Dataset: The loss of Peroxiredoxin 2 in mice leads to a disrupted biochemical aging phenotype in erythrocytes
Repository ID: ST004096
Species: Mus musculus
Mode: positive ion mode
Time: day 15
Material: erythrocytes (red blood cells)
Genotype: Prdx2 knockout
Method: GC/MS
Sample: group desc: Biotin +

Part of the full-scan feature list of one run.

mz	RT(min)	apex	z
175.8	14.77	6.2e4	-
136.3	14.77	6.1e4	-
255.0	14.78	6.3e4	-
117.4	14.78	6.1e4	-
103.4	14.78	7.4e4	-
78.2	14.78	6.9e4	-
504.3	14.78	6.1e4	-
328.6	14.79	1.0e5	-
278.6	14.79	7.0e4	-
136.0	14.79	7.3e4	-
116.8	14.80	6.4e4	-
58.7	14.80	6.1e4	-
194.0	14.81	8.7e4	-
266.1	14.81	9.1e4	-
128.7	14.82	1.1e5	-
414.9	14.83	1.2e5	-
251.4	14.83	6.9e4	-
326.3	14.83	1.0e5	-
165.1	14.83	8.4e4	-
329.4	14.83	8.3e4	-
248.8	14.83	8.4e4	-
130.3	14.83	7.3e4	-
295.1	14.84	7.6e4	-
354.7	14.85	9.6e4	-
145.7	14.85	6.9e4	-
199.3	14.85	6.1e4	-
146.4	14.85	2.1e5	-
356.2	14.85	1.8e5	-
77.2	14.85	8.7e4	-
293.1	14.86	6.0e4	-
415.1	14.86	1.5e5	-
210.2	14.86	8.2e4	-
219.3	14.86	7.8e4	-
179.0	14.87	1.0e5	-
269.1	14.87	7.7e4	1
279.8	14.88	7.8e4	-
328.7	14.88	6.7e4	-
205.3	14.88	1.8e5	-
326.5	14.88	1.2e5	-
429.5	14.89	1.0e5	-
